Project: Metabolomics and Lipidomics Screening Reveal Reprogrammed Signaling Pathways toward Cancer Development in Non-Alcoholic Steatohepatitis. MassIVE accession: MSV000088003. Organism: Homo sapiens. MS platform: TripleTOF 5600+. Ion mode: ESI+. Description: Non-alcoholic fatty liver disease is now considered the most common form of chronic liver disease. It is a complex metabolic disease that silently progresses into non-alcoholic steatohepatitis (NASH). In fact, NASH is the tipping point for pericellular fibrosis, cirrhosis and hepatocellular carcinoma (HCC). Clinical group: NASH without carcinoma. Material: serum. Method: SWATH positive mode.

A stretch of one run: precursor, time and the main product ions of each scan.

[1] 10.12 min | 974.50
950.9033 66
952.4778 60
955.4464 67
955.7767 74
956.3505 93
956.8812 94
958.1873 100
960.3730 73
961.3221 67
962.9775 67
963.2574 64
963.8123 74
964.1400 71
964.4124 60
968.4302 91
968.8202 71
969.4941 71
970.8184 60

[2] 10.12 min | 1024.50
1002.0450 94
1003.2700 78
1004.4675 63
1005.8033 73
1007.4521 68
1008.7480 84
1010.5116 55
1012.4655 69
1012.6188 63
1012.7786 60
1014.8860 82
1015.5104 82
1018.1227 100
1018.7479 63
1018.8696 63
1019.2784 69
1021.4534 53
1024.4894 82

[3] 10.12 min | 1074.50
812.3318 47
1054.0670 37
1054.5292 40
1055.8033 46
1056.5013 100
1057.5269 29
1058.5054 33
1059.8060 29
1061.2272 42
1061.5410 40
1062.2201 44
1063.7086 29
1063.7830 33
1066.5472 36
1068.8776 54
1069.1823 33
1070.6604 54
1071.4729 38

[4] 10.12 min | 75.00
53.0021 9
54.0053 4
55.0547 5
57.0669 4
58.0276 4
58.0671 7
59.0509 100
60.0482 7
60.0792 4
61.0319 14
69.0454 21
70.0661 4
73.0616 4

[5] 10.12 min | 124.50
55.0547 6
58.0645 64
59.0479 19
59.0720 22
65.0373 12
70.0641 9
72.0790 5
73.0644 8
77.0372 5
81.0648 5
86.0947 9
108.0554 6
109.0080 6
114.0898 8
116.0744 5
118.0849 100
119.0867 9
121.0271 7

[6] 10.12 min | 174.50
70.0666 15
77.0391 13
84.0808 19
93.0635 24
103.0566 14
120.0793 18
128.0556 15
130.0650 100
133.0695 25
135.0445 45
135.1005 19
149.0229 40
150.0255 17
157.0956 23
162.1114 37
163.0395 23
163.1168 21
170.0934 24

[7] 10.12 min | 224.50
69.0702 22
73.0648 38
77.0383 30
91.0520 41
93.0672 37
147.0789 23
149.0229 100
159.0665 49
165.0557 42
188.0709 22
198.1475 27
203.0514 62
205.1579 91
207.1606 46
217.1080 30
218.2080 98
220.1783 45
222.1139 30

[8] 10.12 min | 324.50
59.0543 33
98.9828 33
112.8933 57
133.0890 45
175.1464 33
191.0837 48
197.9256 30
229.0936 33
240.0907 29
241.0956 54
255.1129 51
283.1108 56
284.1100 28
301.1249 100
307.0940 37
309.1689 37
315.1848 32
321.1383 32

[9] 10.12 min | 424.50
112.8949 30
147.0641 35
149.0238 26
149.0572 52
177.1126 27
207.0323 45
221.0815 49
259.0983 76
295.1058 39
341.0176 37
405.1839 32
409.1964 100
411.1871 26
414.2716 23
415.2544 26
417.2214 49
418.1964 23
421.1937 26

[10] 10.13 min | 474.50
147.0653 26
149.0606 32
207.0368 23
221.0869 19
259.0992 100
260.0991 20
281.0547 18
319.0945 24
341.0174 62
343.0090 25
369.1228 21
429.0898 29
430.0862 23
445.1239 56
446.1212 27
447.1199 20
459.1725 14
465.2536 16

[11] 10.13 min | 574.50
133.0855 35
527.3028 46
551.2449 60
552.2192 49
553.3030 100
555.3028 47
557.2141 37
559.3058 67
560.3260 27
563.2111 81
564.2481 31
564.3536 28
565.2404 49
567.2453 87
567.3127 56
569.2911 81
570.2923 28
571.2805 49

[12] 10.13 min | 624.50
221.0828 10
281.0510 12
355.0687 60
356.0748 24
357.0651 10
603.3560 13
606.3201 17
606.8143 17
610.1765 100
611.1809 44
611.3063 19
612.1877 34
613.1871 17
613.3200 27
614.3185 9
617.3542 12
619.3945 10
620.3796 17

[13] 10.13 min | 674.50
221.0873 15
341.0190 28
429.0888 21
647.3826 38
648.3943 18
652.4125 18
655.3150 16
656.3158 16
657.3041 16
657.3531 31
658.3380 21
663.4230 35
664.4153 100
668.4545 18
669.3701 36
670.3737 21
671.3304 29
672.3252 26

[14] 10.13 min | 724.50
691.4038 17
701.3771 100
702.3774 17
703.3981 16
703.5631 12
704.3951 12
706.3765 15
707.4436 54
708.4408 49
709.2547 11
710.4218 19
713.3607 44
715.3396 42
716.3651 28
717.3658 24
718.3553 14
721.4114 11
722.4220 20

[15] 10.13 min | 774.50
112.8941 11
133.0886 11
751.4764 80
752.3085 13
752.4655 41
757.3681 10
758.2064 18
758.3815 12
759.2048 10
759.3834 35
760.2271 15
760.3712 26
761.2146 15
761.3845 21
768.4908 100
769.5108 50
770.4921 18
771.3693 17

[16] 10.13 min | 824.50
296.0619 24
714.3975 20
795.4522 26
800.8657 39
803.4036 100
804.4070 30
805.4036 50
805.4603 26
807.4347 26
808.8143 33
809.6786 26
810.4699 39
812.5118 50
813.4856 72
817.4735 50
819.4088 39
821.4161 26
824.4886 27

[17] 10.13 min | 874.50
843.3726 47
851.4466 50
852.8580 68
853.4250 66
854.1617 42
855.8961 42
856.5573 71
859.4494 100
860.1177 42
863.5019 61
865.4901 50
866.3931 42
867.4420 42
867.9498 74
868.4536 48
870.3597 74
872.0972 53
872.8137 58

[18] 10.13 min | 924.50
902.4506 41
902.9636 37
904.0898 33
904.3271 37
904.4667 78
904.7404 45
905.4631 43
906.2065 54
906.4503 74
907.2714 53
907.6859 45
908.2573 50
911.5563 41
911.9589 41
913.4101 33
914.4442 50
922.3665 100
922.5084 41

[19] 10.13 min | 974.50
953.2244 34
954.3910 29
954.8351 34
955.1939 32
956.4474 42
956.7047 45
956.9957 29
958.1994 40
960.0317 34
960.1598 31
961.0864 29
963.2310 100
964.1403 32
965.5001 34
966.6958 29
969.9490 45
971.1375 34
972.4766 29

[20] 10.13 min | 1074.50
1050.7510 69
1054.4984 49
1055.4543 40
1056.5112 57
1056.8481 55
1057.5122 100
1057.7941 40
1059.0345 69
1059.8064 65
1060.1827 47
1060.8054 53
1064.7611 53
1066.4424 62
1066.9009 49
1067.7069 40
1069.5110 44
1070.4658 71
1071.0402 49

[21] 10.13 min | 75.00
53.0016 12
56.0489 5
57.0388 10
58.0279 6
59.0500 100
60.0493 16
60.0804 5
61.0385 14
68.0460 4
69.0442 13
70.0623 6
72.0790 14

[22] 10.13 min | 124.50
55.0541 5
58.0662 65
59.0501 15
59.0734 22
60.0805 4
65.0393 11
70.0666 11
72.0815 15
73.0648 6
77.0401 5
84.0437 5
91.0570 11
107.0758 6
118.0879 100
119.0898 8
121.0303 6
121.0868 5
122.0953 5

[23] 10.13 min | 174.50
73.0661 13
93.0561 11
103.0455 12
110.0743 13
120.0775 11
130.0678 100
131.0734 15
135.0439 19
135.0989 16
143.1190 15
149.0250 31
151.0489 12
157.0971 12
159.0670 15
162.0599 15
162.1140 60
163.0418 20
170.0971 20

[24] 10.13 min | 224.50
73.0658 25
91.0555 27
93.0700 32
149.0243 100
149.0905 23
159.0655 42
165.0535 35
173.0789 19
177.0550 25
203.0554 35
205.1583 56
206.1597 26
207.1565 58
217.1069 27
218.2096 100
219.2159 26
220.1817 28
222.1158 32

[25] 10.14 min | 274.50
104.1056 9
121.0287 3
124.9992 4
149.0224 100
150.0268 13
205.0835 8
258.1091 15
259.1139 3
261.1594 5

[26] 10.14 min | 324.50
112.8978 16
197.9284 16
227.1226 18
231.1223 16
241.0932 29
283.1101 38
301.1334 100
302.1251 23
305.1518 15
307.0928 45
307.1561 17
307.2490 16
309.1164 32
309.2015 14
312.1392 19
317.1195 29
319.1191 14
321.1506 30

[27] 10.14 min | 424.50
112.8953 63
133.0856 46
207.0369 54
243.1104 40
259.0943 72
295.1069 37
299.2048 36
341.0231 43
399.2545 52
405.1932 73
407.1418 43
409.1939 100
411.2203 50
413.2118 70
413.2593 57
415.2560 65
419.2111 58
421.3080 43

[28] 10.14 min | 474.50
147.0651 20
149.0585 38
207.0313 15
221.0805 19
259.0974 100
260.1021 20
281.0515 20
319.0996 19
341.0189 70
342.0140 20
369.1227 15
429.0892 46
430.0856 16
431.0846 16
445.1188 64
446.1140 33
447.1136 16
457.1131 16

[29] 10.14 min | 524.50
147.0641 15
221.0818 11
281.0505 100
282.0496 24
283.0456 12
319.0966 9
326.9673 14
341.0208 13
355.1234 12
415.0394 16
503.0976 25
504.1014 12
504.2777 10
505.1094 8
505.2714 10
506.1045 16
509.2679 23
519.1342 15

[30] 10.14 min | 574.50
89.0591 26
112.8946 38
114.8901 28
133.0832 49
221.0854 30
507.2711 34
551.2496 100
553.2847 97
554.3025 36
555.2334 40
555.2748 32
556.0428 28
556.2560 61
566.2783 28
567.2417 63
567.2817 51
569.2900 78
571.2856 37

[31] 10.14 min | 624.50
221.0867 29
281.0564 16
355.0703 93
356.0702 16
415.0318 20
606.3055 16
607.3004 18
608.3798 27
609.2802 21
610.1866 100
611.1895 63
611.3044 30
612.1810 65
613.1859 33
613.3126 24
617.3006 18
620.3942 28
621.3899 22

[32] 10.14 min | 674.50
341.0213 40
355.0742 24
429.0886 35
430.0919 27
431.0918 21
647.3820 77
649.3984 21
655.3373 38
657.3406 75
658.3477 20
659.3405 21
663.4047 36
664.4157 100
665.4091 42
666.4181 21
669.3700 43
670.3866 29
671.3463 45

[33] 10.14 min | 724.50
184.0703 11
701.3606 100
702.3063 11
702.3779 28
703.3875 20
706.3901 11
707.3873 14
707.4429 34
708.4395 62
709.4284 16
710.4342 15
712.0618 13
713.3416 22
713.4028 17
715.3741 48
716.3911 13
717.3491 18
722.4371 13

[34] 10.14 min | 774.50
751.4623 53
752.4790 25
753.4579 9
758.2157 19
758.4052 13
759.2079 16
759.3881 32
760.2195 26
760.3829 19
761.1924 9
761.3779 24
762.3854 12
764.3289 13
765.3890 11
768.4902 100
769.4982 33
770.5228 11
772.3535 9

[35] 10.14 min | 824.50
112.8964 32
795.4730 52
801.4181 83
802.3998 32
803.4138 81
804.4580 49
805.4130 34
808.3974 36
810.3010 32
812.5334 100
813.5154 82
815.4305 43
816.4173 45
817.4327 46
818.5150 31
819.4756 38
819.6102 40
822.4479 29

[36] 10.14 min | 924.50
746.3715 62
904.4639 97
905.4600 85
905.7708 63
906.2327 79
906.4210 60
906.4582 68
906.9523 100
907.4302 74
911.4181 51
915.4729 80
918.4926 51
919.4533 86
920.3830 63
920.7301 51
921.4879 51
922.0017 66
922.4328 83

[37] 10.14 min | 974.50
366.1487 44
942.7766 52
951.4713 44
956.4930 68
957.0131 47
958.1781 55
959.1655 73
959.4716 52
961.3316 47
963.4748 65
964.8245 57
964.9605 47
968.4803 100
969.5048 63
970.0208 52
970.4446 55
971.1779 52
972.8537 42

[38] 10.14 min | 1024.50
1000.9729 58
1004.8123 100
1005.4670 67
1005.8666 81
1006.1823 51
1007.1302 58
1008.0197 55
1008.8831 42
1009.4312 39
1011.5001 58
1012.2048 71
1014.1113 64
1014.4705 49
1017.4103 64
1018.1387 39
1018.4658 52
1019.8427 91
1020.5028 49

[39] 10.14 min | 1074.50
1052.0408 100
1052.7433 53
1054.5476 53
1055.0570 53
1059.5732 76
1061.5396 80
1062.2985 59
1062.5922 76
1063.2740 100
1063.7837 68
1065.8748 71
1066.2783 53
1067.5498 50
1068.1556 59
1068.8031 86
1069.8666 59
1070.0244 65
1072.5586 53

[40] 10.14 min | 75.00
53.0031 5
53.0378 4
56.0505 5
59.0496 100
60.0464 13
60.0813 5
61.0378 19
69.0439 17
72.0772 12

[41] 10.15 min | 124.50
58.0659 73
59.0501 17
59.0733 19
61.0398 5
65.0390 11
70.0666 9
72.0823 6
73.0668 9
86.0978 5
91.0554 5
93.0662 6
104.1075 5
107.0819 6
115.0577 8
117.0626 6
118.0877 100
119.0912 6
121.0300 9

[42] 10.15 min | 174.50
70.0657 20
84.0821 23
91.0542 14
103.0522 20
107.0485 11
120.0822 13
130.0671 100
131.0687 14
132.0818 12
133.0657 11
135.0449 38
143.1210 12
149.0264 29
157.1011 14
161.0909 11
162.1135 37
163.0444 13
166.0938 11

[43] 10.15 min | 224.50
69.0694 31
73.0644 51
77.0368 27
91.0520 41
93.0693 34
117.0642 21
145.1026 21
149.0222 79
159.0651 28
165.0561 38
203.0500 20
203.1451 21
205.1565 47
207.1607 36
214.0945 30
218.2100 100
219.1739 23
220.1777 21

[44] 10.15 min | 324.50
133.0882 27
177.1111 34
191.0893 29
227.0760 36
251.1296 25
255.1119 40
283.1119 53
283.1798 24
284.1035 30
301.1352 100
302.1411 25
302.2002 25
307.0971 76
309.1714 42
309.2180 30
317.1152 46
321.1270 28
321.1800 26

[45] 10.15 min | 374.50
89.0593 42
112.8950 33
133.0847 61
149.0235 88
177.1098 23
203.0527 25
267.0020 45
323.1014 40
327.1985 26
351.2124 34
354.2338 38
355.0720 89
356.0718 31
365.1540 30
367.2051 30
369.1694 23
371.1006 100
371.2274 42

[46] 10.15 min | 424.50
112.8962 67
133.0865 48
177.1133 51
207.0297 46
259.1023 100
295.1054 82
341.0221 50
398.2581 49
405.1736 52
407.1890 52
408.1715 49
409.1915 92
410.1466 57
413.2786 62
415.2599 47
419.1675 47
420.1801 47
420.2823 50

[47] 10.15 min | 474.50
147.0654 20
149.0565 23
207.0329 15
221.0845 19
259.0951 100
260.0984 12
295.1017 16
319.0940 15
341.0160 45
342.0180 18
369.1198 22
429.0864 40
430.0887 16
435.1266 19
445.1188 66
446.1201 29
447.1220 17
463.1584 25

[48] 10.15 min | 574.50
112.8967 32
296.0652 22
551.2464 34
552.2225 30
552.3197 36
553.2953 56
555.1643 24
555.2833 36
556.2501 28
557.1834 41
565.1752 57
565.2954 25
566.3179 30
567.2675 76
568.2894 35
569.2766 100
570.3382 29
571.2932 30

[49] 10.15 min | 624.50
221.0884 10
267.0019 11
281.0563 11
355.0710 53
356.0707 17
357.0706 12
603.3533 11
606.3851 11
609.2932 13
610.1828 100
611.1884 48
611.3083 25
612.1755 24
613.1804 17
613.3202 23
619.3809 12
620.3836 19
622.3596 14

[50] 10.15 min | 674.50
296.0977 22
341.0258 26
429.0830 38
647.3908 59
648.3793 19
651.3160 19
652.4088 20
653.3065 29
655.3269 62
657.3494 73
658.3396 33
662.3664 19
663.4149 42
664.4161 100
665.3513 21
665.4152 40
669.3579 58
671.3530 43

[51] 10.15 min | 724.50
683.3312 22
691.4225 37
692.4171 21
701.3573 98
702.3839 44
703.3795 28
703.5772 20
705.1426 26
707.4398 70
708.4399 100
709.4335 52
710.4508 29
713.3499 21
713.3937 22
715.3636 62
716.4146 21
717.3785 18
720.6016 17

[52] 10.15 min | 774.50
751.4686 59
752.4843 29
754.4828 7
756.8432 9
757.3441 8
757.4093 7
758.2308 12
758.3811 7
759.2283 15
759.3849 28
760.2224 12
760.3918 10
761.3926 10
762.3945 10
768.4887 100
769.5032 31
770.5133 12
771.3414 6

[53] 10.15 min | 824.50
112.8961 18
795.5062 74
796.5000 23
801.4154 18
803.3876 50
805.4130 43
806.3931 23
808.4097 35
810.5909 19
812.5292 100
813.5295 67
816.4022 22
816.7609 18
817.4313 18
817.4966 36
818.5310 18
819.4024 23
820.4351 26

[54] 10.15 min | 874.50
646.4608 36
706.4107 49
836.4212 45
851.0773 84
852.6628 54
853.4607 45
854.3944 48
857.4052 36
859.4171 100
859.8881 34
861.4715 46
862.4150 64
863.4196 66
866.4150 62
867.3083 41
871.4001 37
871.5173 41
872.5119 46

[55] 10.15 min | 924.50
902.5892 40
904.4736 40
905.0961 91
905.4640 100
905.7651 35
906.4198 49
907.4417 64
908.4459 38
909.2531 47
909.4453 46
912.2592 40
914.4524 53
915.4196 44
918.4814 58
921.4669 40
922.0029 58
922.4216 47
922.4923 44

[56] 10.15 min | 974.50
950.7430 45
954.2650 40
955.4481 40
955.7862 40
956.7781 47
958.5164 70
959.4576 55
960.1891 100
960.5048 51
961.8749 47
962.7527 55
963.0219 62
963.7896 79
965.4645 51
966.1509 41
969.5890 39
969.8680 43
972.5916 38

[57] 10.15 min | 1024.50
1001.4594 33
1004.2288 37
1004.4821 100
1004.9807 33
1005.1468 35
1007.4396 44
1008.1057 33
1010.5352 41
1013.4514 33
1013.9490 33
1014.8060 67
1015.1490 35
1016.4911 65
1018.0390 37
1018.4785 37
1019.3010 34
1019.4771 44
1020.4914 59

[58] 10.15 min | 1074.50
820.4230 57
1051.4709 43
1052.2288 100
1054.0382 46
1054.7885 57
1059.9362 100
1060.6627 50
1061.5801 64
1061.8826 43
1062.3085 65
1063.5477 43
1064.6257 50
1066.5625 57
1067.3492 50
1067.4481 43
1068.1200 90
1069.5793 68
1070.9900 50

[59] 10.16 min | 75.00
51.0238 3
53.0021 8
56.0536 4
58.0665 12
59.0506 100
60.0473 9
60.0781 3
61.0374 14
69.0446 11
70.0639 5
72.0806 4

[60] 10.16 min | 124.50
58.0658 72
59.0495 19
59.0711 16
60.0804 5
65.0392 10
70.0657 11
72.0810 8
77.0377 6
84.0443 5
91.0551 5
93.0360 5
100.0765 5
103.0530 5
104.1095 6
106.0686 6
118.0870 100
119.0871 7
121.0325 6

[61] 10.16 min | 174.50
70.0658 22
73.0680 18
84.0802 29
84.9605 15
93.0615 15
103.0455 17
107.0516 26
117.0686 14
120.0805 20
128.0536 16
130.0663 100
131.0692 18
135.0429 31
143.1172 18
149.0262 34
157.0948 18
158.0998 14
162.1125 57

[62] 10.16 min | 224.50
73.0639 32
91.0542 29
93.0695 19
141.0006 27
149.0217 84
159.0655 60
165.0536 29
177.0562 19
198.1481 21
203.0516 44
205.1568 45
207.1597 60
208.1372 29
214.0857 25
217.1049 33
218.2106 100
219.1751 18
220.1813 20

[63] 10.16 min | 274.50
104.1060 9
125.0001 7
149.0242 100
150.0285 10
203.1058 3
205.0868 5
221.0215 3
258.1111 13
261.1616 4

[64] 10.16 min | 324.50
59.0527 14
112.8972 19
133.0885 17
241.0987 18
251.1430 14
283.1096 40
284.1830 14
297.1565 14
301.1321 100
307.0947 59
309.2223 17
310.2445 16
313.1440 16
313.1725 22
315.1463 31
317.1286 23
319.1582 15
321.1392 40

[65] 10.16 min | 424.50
112.8954 53
133.0872 58
207.0311 63
221.0867 44
259.0964 100
398.2563 75
398.7539 47
406.2228 42
406.7658 46
407.1541 63
409.1813 100
410.1988 41
411.2229 43
413.2672 49
415.2647 83
417.2274 42
419.1910 51
421.2596 44

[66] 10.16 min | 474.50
147.0627 24
149.0576 25
207.0312 22
221.0828 36
259.0928 97
260.1006 20
281.0542 30
295.1077 20
341.0167 100
342.0165 37
369.1168 31
429.0876 44
430.0911 27
431.0819 19
435.1276 22
445.1149 67
446.1281 23
447.1162 24

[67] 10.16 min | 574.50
551.3187 40
553.3049 100
554.2992 44
555.2579 28
555.3278 38
557.2355 35
559.3278 30
560.3436 42
562.3510 46
565.3358 35
566.3234 39
567.2688 48
568.2672 35
569.2499 32
569.2938 68
570.3038 43
570.3600 30
571.2977 35

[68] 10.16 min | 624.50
221.0880 15
266.9976 9
281.0520 11
355.0724 61
356.0711 25
357.0641 13
400.9780 9
602.2748 10
605.2559 11
606.3148 23
610.1773 100
611.1871 55
611.2850 20
612.1755 56
613.1834 18
613.3039 16
619.3895 9
620.3891 10

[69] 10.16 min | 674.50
177.1150 16
341.0164 27
342.0113 20
355.0685 19
429.0881 48
647.3901 48
649.4056 19
652.4032 24
655.3380 42
657.3420 94
662.3745 22
663.4225 28
664.4102 100
665.4214 46
666.4263 44
667.3568 19
669.3476 57
672.3819 33

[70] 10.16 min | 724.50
112.8929 11
673.3817 18
691.4134 47
692.4278 18
701.3641 92
702.3594 18
705.4014 11
707.4353 100
708.4331 100
709.4517 52
710.4401 19
713.3125 20
713.3965 30
714.3673 13
715.3638 61
716.3873 24
718.4234 14
721.3561 11

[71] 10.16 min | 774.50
112.8957 9
133.0866 7
751.4686 49
752.4668 28
753.4866 10
754.4869 13
756.3505 9
757.3491 10
758.2347 12
758.3947 8
759.2298 26
759.3740 21
760.2189 8
760.3769 7
766.4507 10
768.4957 100
769.4946 40
770.5005 8

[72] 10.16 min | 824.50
777.4684 20
795.5057 76
796.5131 40
803.4152 54
804.4319 21
805.4199 23
805.4706 19
807.4461 18
811.3665 30
812.5143 100
813.5511 20
815.4398 20
815.6084 29
817.4114 21
817.4829 78
818.4849 38
819.4164 22
822.4016 18

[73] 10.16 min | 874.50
705.3564 52
856.5123 54
856.9174 100
857.4135 72
857.4496 58
858.3470 64
860.7994 64
861.4235 50
861.7122 57
862.3248 50
865.4084 90
866.3936 50
869.4141 90
869.8080 65
870.4168 62
870.5303 65
871.4292 54
872.5392 65

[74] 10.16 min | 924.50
842.3948 31
903.4290 67
904.4604 58
905.1188 47
905.4525 100
906.1000 53
906.2477 33
907.4374 71
908.2573 60
909.2981 47
910.2414 44
913.4769 38
914.5992 46
914.9368 40
915.4614 55
918.4149 48
920.0914 33
920.3795 31
